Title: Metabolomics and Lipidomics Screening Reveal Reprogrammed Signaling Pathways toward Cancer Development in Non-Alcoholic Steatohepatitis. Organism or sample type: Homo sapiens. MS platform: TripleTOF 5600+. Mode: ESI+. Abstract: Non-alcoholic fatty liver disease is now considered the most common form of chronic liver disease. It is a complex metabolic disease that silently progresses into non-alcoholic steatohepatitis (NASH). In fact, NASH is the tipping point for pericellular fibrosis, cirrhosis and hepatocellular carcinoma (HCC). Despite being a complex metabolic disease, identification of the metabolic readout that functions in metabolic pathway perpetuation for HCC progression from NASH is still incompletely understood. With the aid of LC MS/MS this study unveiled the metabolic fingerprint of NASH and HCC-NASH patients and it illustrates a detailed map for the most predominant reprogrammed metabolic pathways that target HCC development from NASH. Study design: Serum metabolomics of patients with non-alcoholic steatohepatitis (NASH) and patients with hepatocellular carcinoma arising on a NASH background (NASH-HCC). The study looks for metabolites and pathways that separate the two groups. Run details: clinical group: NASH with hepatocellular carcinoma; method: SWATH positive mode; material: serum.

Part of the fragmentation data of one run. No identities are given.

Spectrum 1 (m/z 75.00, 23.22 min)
- '51.022','4'
- '52.029','4'
- '53.037','12'
- '56.014','4'
- '56.050','16'
- '58.029','10'
- '58.066','6'
- '59.048','42'
- '60.044','100'
- '60.080','6'
- '61.041','18'
- '63.997','3'
- '65.035','13'
- '67.049','15'
- '68.047','3'
- '70.065','9'
- '72.043','3'
- '72.080','10'

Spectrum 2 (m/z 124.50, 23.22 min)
- '59.050','28'
- '60.045','30'
- '65.037','46'
- '67.051','27'
- '72.080','42'
- '73.065','49'
- '77.038','34'
- '92.049','21'
- '93.056','27'
- '106.065','38'
- '107.073','38'
- '108.079','55'
- '109.008','29'
- '109.077','33'
- '114.091','28'
- '119.070','23'
- '121.084','32'
- '122.094','100'

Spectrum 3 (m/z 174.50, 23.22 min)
- '73.062','10'
- '93.057','9'
- '102.089','17'
- '130.064','9'
- '133.075','11'
- '135.102','12'
- '136.118','8'
- '149.020','13'
- '152.143','14'
- '156.080','14'
- '157.091','10'
- '158.095','16'
- '158.152','100'
- '159.154','9'
- '161.117','8'
- '163.121','10'
- '170.096','15'
- '172.100','14'

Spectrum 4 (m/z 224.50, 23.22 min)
- '55.053','19'
- '67.055','24'
- '81.068','26'
- '95.083','23'
- '109.101','19'
- '119.086','40'
- '121.099','38'
- '137.102','26'
- '139.076','22'
- '149.022','93'
- '161.129','20'
- '163.149','38'
- '185.115','49'
- '189.162','100'
- '201.094','28'
- '205.160','92'
- '207.175','73'
- '218.113','32'

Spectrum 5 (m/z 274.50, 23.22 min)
- '67.054','12'
- '81.069','15'
- '95.086','22'
- '121.100','8'
- '135.117','8'
- '137.130','10'
- '147.115','13'
- '149.023','100'
- '150.030','8'
- '171.117','9'
- '195.137','9'
- '205.088','7'
- '245.225','8'
- '251.201','14'
- '263.233','27'
- '265.216','8'
- '270.280','14'
- '271.286','7'

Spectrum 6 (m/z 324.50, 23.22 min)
- '110.114','52'
- '147.083','36'
- '151.105','77'
- '165.090','59'
- '233.229','40'
- '245.222','31'
- '259.186','42'
- '265.190','43'
- '275.198','33'
- '281.249','100'
- '282.255','56'
- '299.257','34'
- '302.232','46'
- '307.234','52'
- '310.311','88'
- '311.287','35'
- '311.311','35'
- '319.236','35'

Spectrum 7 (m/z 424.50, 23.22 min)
- '81.067','13'
- '121.105','16'
- '145.099','15'
- '371.320','18'
- '383.275','19'
- '392.335','19'
- '402.351','19'
- '403.361','45'
- '404.353','70'
- '405.328','13'
- '405.372','51'
- '406.376','19'
- '412.290','26'
- '413.344','100'
- '414.344','26'
- '415.363','39'
- '418.339','13'
- '419.331','20'

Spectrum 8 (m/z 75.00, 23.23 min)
- '51.022','2'
- '52.032','8'
- '53.039','13'
- '54.040','8'
- '55.055','9'
- '56.053','10'
- '58.029','8'
- '59.051','33'
- '60.044','100'
- '60.081','7'
- '61.039','22'
- '64.000','4'
- '65.039','4'
- '69.044','25'
- '70.065','23'
- '72.044','3'
- '72.082','14'

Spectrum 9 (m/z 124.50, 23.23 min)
- '59.050','35'
- '60.045','20'
- '65.036','23'
- '67.051','22'
- '72.081','40'
- '73.065','82'
- '77.037','39'
- '80.050','23'
- '91.051','34'
- '92.048','23'
- '93.057','56'
- '107.074','47'
- '108.079','93'
- '109.012','44'
- '109.074','33'
- '118.060','19'
- '121.085','22'
- '122.096','100'

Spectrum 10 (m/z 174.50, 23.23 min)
- '55.054','6'
- '57.069','10'
- '93.062','11'
- '102.091','11'
- '107.079','11'
- '135.099','17'
- '149.022','20'
- '151.108','8'
- '152.143','17'
- '156.079','10'
- '158.094','16'
- '158.151','100'
- '159.153','13'
- '162.126','7'
- '163.124','8'
- '164.143','7'
- '170.094','11'
- '172.098','10'

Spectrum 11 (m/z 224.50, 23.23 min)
- '79.053','29'
- '81.070','28'
- '93.067','42'
- '95.083','31'
- '107.086','29'
- '133.100','38'
- '149.022','100'
- '155.071','31'
- '163.152','37'
- '177.056','37'
- '177.130','30'
- '189.164','49'
- '205.158','79'
- '207.173','76'
- '214.091','36'
- '217.102','39'
- '219.183','27'
- '220.182','35'

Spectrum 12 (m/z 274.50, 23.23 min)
- '57.070','7'
- '67.056','17'
- '81.070','19'
- '93.070','8'
- '95.086','24'
- '121.102','13'
- '123.114','9'
- '137.134','13'
- '147.121','11'
- '148.122','9'
- '149.025','100'
- '150.027','12'
- '193.149','6'
- '205.088','13'
- '251.204','10'
- '261.225','8'
- '263.242','18'
- '270.283','12'

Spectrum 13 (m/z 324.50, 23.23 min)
- '57.071','18'
- '97.097','19'
- '123.116','31'
- '129.068','43'
- '133.106','22'
- '145.110','45'
- '151.102','35'
- '181.159','51'
- '217.180','56'
- '251.001','15'
- '252.997','45'
- '268.267','23'
- '281.249','56'
- '282.253','16'
- '293.282','48'
- '310.309','100'
- '313.194','50'
- '317.249','34'

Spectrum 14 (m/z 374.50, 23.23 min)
- '57.070','22'
- '69.068','26'
- '71.082','32'
- '81.070','11'
- '105.070','26'
- '129.050','43'
- '131.082','22'
- '135.077','7'
- '149.021','51'
- '243.218','30'
- '267.217','10'
- '267.264','47'
- '321.281','23'
- '341.303','100'
- '343.268','23'
- '359.315','12'
- '364.330','24'
- '365.288','12'

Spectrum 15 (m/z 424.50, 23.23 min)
- '81.069','12'
- '145.054','16'
- '145.103','11'
- '209.153','20'
- '251.201','29'
- '281.217','30'
- '299.264','16'
- '399.306','18'
- '401.321','90'
- '403.356','64'
- '405.367','100'
- '407.301','27'
- '411.281','69'
- '413.346','92'
- '415.336','14'
- '415.365','32'
- '420.350','28'
- '421.372','46'

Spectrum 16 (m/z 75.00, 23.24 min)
- '51.021','4'
- '52.025','3'
- '53.000','4'
- '53.038','10'
- '54.031','8'
- '55.055','8'
- '56.048','9'
- '58.028','9'
- '58.067','5'
- '59.049','35'
- '60.044','100'
- '60.081','4'
- '61.039','9'
- '65.035','6'
- '69.043','6'
- '70.065','8'
- '72.041','7'
- '72.079','13'

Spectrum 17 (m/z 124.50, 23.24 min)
- '59.048','24'
- '60.045','26'
- '65.038','38'
- '72.080','42'
- '73.063','56'
- '77.038','28'
- '91.055','26'
- '93.056','36'
- '106.064','31'
- '107.071','32'
- '108.079','65'
- '109.009','66'
- '109.077','46'
- '114.090','24'
- '117.060','35'
- '120.080','29'
- '121.088','30'
- '122.094','100'

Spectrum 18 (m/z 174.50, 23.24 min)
- '57.069','8'
- '93.062','13'
- '102.090','13'
- '135.100','10'
- '149.022','18'
- '150.129','8'
- '152.111','7'
- '155.048','7'
- '156.079','7'
- '157.088','8'
- '158.098','20'
- '158.154','100'
- '159.157','16'
- '163.132','11'
- '164.049','7'
- '164.144','7'
- '170.096','10'
- '172.111','8'

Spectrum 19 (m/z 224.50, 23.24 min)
- '57.071','26'
- '93.068','19'
- '115.079','24'
- '121.024','23'
- '121.102','23'
- '129.056','19'
- '135.117','23'
- '145.098','27'
- '147.116','24'
- '149.025','100'
- '163.152','22'
- '177.053','24'
- '187.147','54'
- '189.162','41'
- '205.155','52'
- '207.173','51'
- '208.177','28'
- '220.177','25'

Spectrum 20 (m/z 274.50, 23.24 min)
- '81.070','8'
- '93.068','5'
- '121.101','5'
- '123.117','5'
- '129.071','5'
- '149.023','100'
- '149.126','7'
- '150.028','12'
- '151.111','7'
- '163.146','7'
- '185.115','6'
- '201.052','8'
- '205.087','11'
- '245.228','17'
- '261.222','8'
- '263.237','18'
- '264.240','5'
- '270.281','11'

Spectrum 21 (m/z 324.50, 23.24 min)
- '117.079','28'
- '135.095','16'
- '145.117','16'
- '147.116','39'
- '169.113','18'
- '179.145','20'
- '185.121','18'
- '198.184','19'
- '251.169','21'
- '263.236','27'
- '281.255','100'
- '282.244','57'
- '293.264','35'
- '295.213','29'
- '310.313','75'
- '311.315','24'
- '313.283','63'
- '319.254','24'

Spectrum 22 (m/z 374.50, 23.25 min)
- '57.070','2'
- '71.085','11'
- '81.071','10'
- '95.088','7'
- '149.021','6'
- '265.225','16'
- '267.265','17'
- '285.279','4'
- '303.324','17'
- '308.149','9'
- '341.304','100'
- '342.300','18'
- '359.308','21'

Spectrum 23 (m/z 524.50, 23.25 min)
- '281.048','31'
- '335.266','18'
- '357.265','28'
- '387.347','15'
- '391.366','15'
- '485.407','17'
- '489.429','30'
- '495.396','17'
- '501.393','100'
- '502.389','22'
- '503.403','68'
- '504.408','44'
- '505.418','43'
- '506.433','18'
- '511.419','13'
- '517.142','22'
- '517.380','22'
- '519.398','44'

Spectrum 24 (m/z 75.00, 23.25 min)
- '50.015','17'
- '51.022','14'
- '52.028','8'
- '53.037','29'
- '54.033','3'
- '55.052','5'
- '58.027','3'
- '58.061','5'
- '59.056','39'
- '60.044','100'
- '61.010','6'
- '61.041','15'
- '65.038','9'
- '69.043','24'
- '70.063','12'
- '72.045','8'
- '72.078','23'
- '73.070','6'

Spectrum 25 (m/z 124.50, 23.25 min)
- '60.044','25'
- '65.038','37'
- '67.044','31'
- '72.080','72'
- '73.065','46'
- '77.039','40'
- '92.049','38'
- '93.056','53'
- '106.064','58'
- '107.073','59'
- '108.080','86'
- '109.011','48'
- '109.076','48'
- '110.058','57'
- '114.094','29'
- '120.082','35'
- '121.087','31'
- '122.098','100'

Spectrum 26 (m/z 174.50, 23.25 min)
- '57.070','10'
- '59.049','10'
- '73.066','10'
- '93.071','11'
- '102.092','11'
- '115.054','9'
- '135.103','21'
- '149.024','21'
- '149.117','13'
- '152.146','11'
- '156.085','18'
- '158.100','21'
- '158.155','100'
- '161.097','9'
- '162.128','12'
- '164.146','12'
- '170.099','17'
- '172.107','15'

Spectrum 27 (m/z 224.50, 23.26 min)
- '91.057','35'
- '93.071','43'
- '107.087','31'
- '119.085','45'
- '121.072','31'
- '133.101','42'
- '135.077','46'
- '135.114','55'
- '147.110','46'
- '149.023','96'
- '161.129','30'
- '171.098','33'
- '189.164','72'
- '190.165','26'
- '205.161','94'
- '207.175','100'
- '220.182','28'
- '221.164','37'

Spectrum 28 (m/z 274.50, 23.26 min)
- '67.053','14'
- '81.069','19'
- '95.084','10'
- '105.068','6'
- '109.102','12'
- '121.099','5'
- '123.113','6'
- '133.098','7'
- '137.129','6'
- '147.115','8'
- '149.022','100'
- '149.133','8'
- '150.026','12'
- '205.086','8'
- '245.224','16'
- '263.235','20'
- '265.212','5'
- '270.280','12'

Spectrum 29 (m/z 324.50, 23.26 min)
- '137.058','16'
- '145.099','17'
- '149.023','26'
- '149.136','26'
- '153.163','17'
- '158.151','26'
- '165.095','27'
- '167.148','27'
- '185.126','47'
- '199.173','29'
- '245.188','44'
- '255.234','33'
- '263.230','40'
- '281.244','100'
- '291.235','36'
- '305.237','37'
- '310.310','68'
- '312.367','49'

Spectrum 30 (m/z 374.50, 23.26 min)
- '67.053','12'
- '71.087','8'
- '109.106','51'
- '123.116','32'
- '149.036','48'
- '159.120','25'
- '167.181','38'
- '223.057','15'
- '267.004','16'
- '267.267','48'
- '293.257','100'
- '341.297','72'
- '359.316','74'
- '371.105','94'

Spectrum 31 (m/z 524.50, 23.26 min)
- '147.069','14'
- '219.166','17'
- '281.043','15'
- '291.191','5'
- '313.273','5'
- '377.377','11'
- '391.353','29'
- '395.325','12'
- '484.376','6'
- '485.382','26'
- '493.388','6'
- '495.397','20'
- '496.401','13'
- '501.383','26'
- '503.391','72'
- '505.423','49'
- '519.386','100'
- '521.440','33'

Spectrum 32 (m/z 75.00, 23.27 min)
- '50.017','6'
- '51.024','4'
- '52.031','1'
- '53.039','15'
- '55.056','2'
- '56.052','5'
- '58.029','12'
- '59.048','34'
- '59.060','9'
- '60.044','100'
- '61.035','17'
- '65.040','15'
- '67.046','7'
- '69.046','18'
- '70.064','12'
- '72.046','7'
- '72.080','7'

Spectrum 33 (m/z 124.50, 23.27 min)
- '59.049','31'
- '60.045','48'
- '65.039','29'
- '67.048','36'
- '72.080','44'
- '73.066','73'
- '79.053','28'
- '81.071','29'
- '91.053','34'
- '92.048','28'
- '93.060','35'
- '107.071','45'
- '108.082','61'
- '109.011','51'
- '109.079','39'
- '118.065','28'
- '121.087','39'
- '122.096','100'

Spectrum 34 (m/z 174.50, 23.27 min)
- '73.065','14'
- '81.070','8'
- '102.091','15'
- '130.061','8'
- '132.080','8'
- '135.106','15'
- '149.023','13'
- '150.035','9'
- '152.067','8'
- '152.141','13'
- '156.082','14'
- '158.095','28'
- '158.154','100'
- '159.156','17'
- '161.096','8'
- '161.133','10'
- '163.124','10'
- '172.108','9'

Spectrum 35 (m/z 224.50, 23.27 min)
- '81.070','20'
- '95.083','44'
- '107.086','22'
- '119.084','31'
- '133.097','24'
- '135.115','32'
- '144.092','20'
- '149.022','100'
- '163.146','43'
- '177.052','26'
- '189.162','45'
- '190.163','24'
- '205.160','55'
- '206.173','21'
- '207.171','32'
- '219.168','35'
- '220.172','41'
- '221.181','28'

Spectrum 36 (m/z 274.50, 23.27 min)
- '67.052','11'
- '81.068','16'
- '93.068','9'
- '95.083','17'
- '123.116','10'
- '133.100','13'
- '135.114','10'
- '147.114','11'
- '149.022','100'
- '150.027','8'
- '161.131','12'
- '163.146','12'
- '179.143','11'
- '193.153','18'
- '245.228','15'
- '263.238','27'
- '270.278','15'
- '271.278','11'

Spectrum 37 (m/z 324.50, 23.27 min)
- '57.073','16'
- '81.068','37'
- '83.086','23'
- '85.099','9'
- '91.062','10'
- '95.084','10'
- '121.108','23'
- '125.062','12'
- '133.101','36'
- '149.016','19'
- '203.123','22'
- '227.173','16'
- '281.247','60'
- '293.301','26'
- '299.260','36'
- '310.314','100'
- '312.371','27'
- '319.215','9'

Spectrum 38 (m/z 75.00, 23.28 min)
- '50.015','3'
- '51.025','19'
- '52.030','18'
- '53.041','7'
- '54.035','7'
- '55.054','12'
- '56.053','3'
- '57.056','4'
- '58.033','10'
- '58.065','5'
- '59.054','26'
- '60.045','100'
- '61.042','15'
- '65.039','6'
- '67.052','2'
- '69.046','6'
- '70.064','19'
- '72.081','8'

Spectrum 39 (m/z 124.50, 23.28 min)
- '59.049','40'
- '60.045','34'
- '65.040','27'
- '72.081','47'
- '73.065','77'
- '77.040','29'
- '93.057','34'
- '95.039','22'
- '106.066','33'
- '107.071','29'
- '108.082','46'
- '109.013','46'
- '109.076','34'
- '110.062','21'
- '114.092','27'
- '120.081','22'
- '121.090','51'
- '122.096','100'

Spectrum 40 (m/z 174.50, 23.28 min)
- '57.068','7'
- '102.091','14'
- '121.089','9'
- '133.098','8'
- '135.100','18'
- '149.022','14'
- '150.127','7'
- '151.115','11'
- '152.142','10'
- '158.096','15'
- '158.152','100'
- '159.159','8'
- '161.119','13'
- '163.148','9'
- '164.104','7'
- '165.130','7'
- '170.098','13'
- '172.105','9'

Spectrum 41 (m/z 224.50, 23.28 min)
- '69.069','27'
- '79.055','31'
- '81.069','45'
- '93.063','32'
- '119.083','50'
- '121.099','36'
- '133.096','30'
- '140.997','36'
- '145.103','28'
- '149.024','100'
- '163.147','24'
- '175.156','34'
- '177.054','23'
- '189.165','51'
- '203.127','24'
- '205.160','72'
- '207.174','64'
- '212.156','37'

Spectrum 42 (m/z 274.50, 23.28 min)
- '57.069','9'
- '67.052','13'
- '81.069','14'
- '95.084','15'
- '121.101','14'
- '135.118','9'
- '149.024','100'
- '150.027','9'
- '161.131','9'
- '163.114','10'
- '171.109','13'
- '173.137','7'
- '205.091','10'
- '225.195','7'
- '235.171','9'
- '245.233','16'
- '251.203','15'
- '263.237','9'

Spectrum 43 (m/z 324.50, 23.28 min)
- '71.087','33'
- '95.090','26'
- '119.086','100'
- '121.103','22'
- '143.084','95'
- '153.130','49'
- '174.993','35'
- '255.119','84'
- '268.273','43'
- '271.212','65'
- '282.252','99'
- '285.274','66'
- '293.282','68'
- '299.250','45'
- '306.287','92'
- '308.290','69'
- '310.304','92'
- '319.315','94'

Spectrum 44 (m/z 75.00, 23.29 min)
- '51.023','8'
- '52.030','5'
- '53.038','9'
- '54.041','9'
- '55.052','4'
- '56.048','8'
- '58.028','18'
- '58.064','9'
- '59.048','43'
- '59.061','9'
- '60.043','100'
- '61.039','19'
- '65.041','11'
- '67.054','13'
- '69.043','13'
- '70.064','18'
- '72.045','7'
- '72.082','12'

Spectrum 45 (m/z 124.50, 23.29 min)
- '51.022','24'
- '59.048','20'
- '60.044','22'
- '65.037','38'
- '67.051','19'
- '72.079','27'
- '73.065','69'
- '77.037','48'
- '78.033','39'
- '91.053','26'
- '93.055','25'
- '106.065','30'
- '107.071','27'
- '108.080','73'
- '109.008','33'
- '109.072','29'
- '121.096','25'
- '122.097','100'

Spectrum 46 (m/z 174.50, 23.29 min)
- '57.070','6'
- '73.064','9'
- '102.089','10'
- '122.078','7'
- '133.099','8'
- '135.100','8'
- '149.022','13'
- '152.144','9'
- '155.081','7'
- '156.077','9'
- '158.098','14'
- '158.153','100'
- '159.155','12'
- '161.123','11'
- '163.121','13'
- '164.141','10'
- '170.096','12'
- '172.108','15'

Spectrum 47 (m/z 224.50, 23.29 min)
- '69.069','21'
- '91.055','20'
- '93.070','39'
- '95.085','20'
- '121.102','21'
- '131.082','46'
- '135.117','28'
- '147.112','39'
- '149.021','98'
- '161.134','24'
- '163.149','53'
- '189.162','27'
- '205.155','35'
- '206.169','46'
- '207.176','100'
- '219.177','40'
- '220.197','52'
- '221.191','19'

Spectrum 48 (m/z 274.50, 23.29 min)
- '67.054','9'
- '81.069','16'
- '95.087','11'
- '109.100','7'
- '121.103','9'
- '123.116','10'
- '131.083','8'
- '133.101','8'
- '135.114','9'
- '137.134','7'
- '149.023','100'
- '239.157','7'
- '245.225','15'
- '251.196','8'
- '252.202','7'
- '261.196','11'
- '263.234','25'
- '270.280','9'

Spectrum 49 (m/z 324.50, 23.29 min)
- '57.070','34'
- '71.085','46'
- '83.085','27'
- '95.089','49'
- '121.103','33'
- '143.078','48'
- '147.114','24'
- '153.081','98'
- '197.930','28'
- '245.185','62'
- '245.228','71'
- '253.161','63'
- '281.260','100'
- '293.275','68'
- '305.255','69'
- '309.114','52'
- '309.218','52'
- '310.314','70'

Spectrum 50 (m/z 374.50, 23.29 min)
- '57.069','8'
- '73.048','3'
- '97.101','4'
- '121.102','16'
- '149.024','17'
- '267.270','12'
- '341.305','100'
- '342.308','20'
- '355.058','14'
- '365.301','27'

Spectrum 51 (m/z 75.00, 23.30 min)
- '50.014','2'
- '51.022','12'
- '53.038','13'
- '54.037','3'
- '55.050','5'
- '56.049','3'
- '58.028','5'
- '58.064','7'
- '59.050','44'
- '60.043','100'
- '61.042','9'
- '65.038','7'
- '69.045','7'
- '70.064','20'
- '72.045','5'
- '72.078','9'

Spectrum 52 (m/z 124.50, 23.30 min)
- '59.048','18'
- '65.037','37'
- '67.048','24'
- '70.073','18'
- '72.079','31'
- '73.064','54'
- '77.036','41'
- '79.051','35'
- '93.059','38'
- '94.063','18'
- '106.063','16'
- '107.072','30'
- '108.080','100'
- '109.008','26'
- '109.073','16'
- '114.091','29'
- '117.067','27'
- '122.095','75'

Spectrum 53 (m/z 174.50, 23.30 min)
- '89.059','16'
- '93.054','12'
- '102.090','11'
- '107.073','16'
- '130.061','11'
- '133.096','17'
- '135.106','22'
- '149.024','19'
- '151.090','11'
- '152.142','13'
- '158.095','21'
- '158.154','100'
- '159.155','14'
- '161.122','13'
- '162.131','13'
- '164.127','17'
- '168.072','12'
- '171.099','11'

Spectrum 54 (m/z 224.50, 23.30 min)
- '67.055','63'
- '77.037','37'
- '93.069','50'
- '109.101','34'
- '119.084','52'
- '123.117','44'
- '133.107','34'
- '135.085','43'
- '149.023','100'
- '161.131','47'
- '163.149','44'
- '167.103','39'
- '168.070','51'
- '177.057','33'
- '189.162','88'
- '205.162','75'
- '207.176','71'
- '221.157','37'

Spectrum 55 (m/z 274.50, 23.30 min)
- '57.070','8'
- '67.054','16'
- '81.070','18'
- '95.087','18'
- '121.030','7'
- '123.115','12'
- '135.116','11'
- '147.118','10'
- '149.023','100'
- '155.125','8'
- '163.112','15'
- '173.132','13'
- '179.140','9'
- '251.198','20'
- '253.186','9'
- '261.218','11'
- '263.238','13'
- '270.280','10'

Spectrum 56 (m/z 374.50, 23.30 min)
- '67.055','8'
- '71.082','8'
- '109.100','7'
- '137.129','6'
- '149.023','25'
- '195.125','5'
- '267.266','39'
- '283.248','23'
- '333.263','25'
- '341.303','100'
- '342.306','31'
- '345.280','31'

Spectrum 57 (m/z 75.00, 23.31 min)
- '51.023','5'
- '52.029','2'
- '53.008','6'
- '53.040','16'
- '55.052','2'
- '58.030','7'
- '58.066','2'
- '59.049','37'
- '59.682','7'
- '60.044','100'
- '61.042','13'
- '63.997','4'
- '65.040','7'
- '67.054','5'
- '69.043','28'
- '70.065','15'
- '72.044','8'
- '72.080','15'

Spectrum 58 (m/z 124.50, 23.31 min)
- '55.054','23'
- '56.051','22'
- '60.045','40'
- '65.039','38'
- '72.079','71'
- '73.063','98'
- '77.039','47'
- '79.052','38'
- '91.054','35'
- '93.055','69'
- '94.061','25'
- '106.064','49'
- '107.073','69'
- '108.081','81'
- '109.011','45'
- '114.093','23'
- '120.078','39'
- '122.095','100'

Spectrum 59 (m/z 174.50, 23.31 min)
- '82.064','7'
- '102.092','17'
- '119.080','9'
- '121.030','6'
- '135.101','12'
- '145.089','6'
- '147.076','11'
- '149.025','16'
- '151.109','7'
- '152.150','8'
- '156.086','12'
- '157.089','7'
- '158.092','11'
- '158.155','100'
- '159.157','11'
- '163.125','11'
- '170.096','12'
- '172.115','14'

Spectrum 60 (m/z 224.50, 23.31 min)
- '67.054','55'
- '81.071','48'
- '95.088','59'
- '105.072','53'
- '117.067','58'
- '119.086','73'
- '121.103','47'
- '131.086','54'
- '133.103','72'
- '135.121','47'
- '137.093','68'
- '149.025','82'
- '155.078','72'
- '161.132','51'
- '163.153','69'
- '205.156','61'
- '207.174','100'
- '219.170','50'
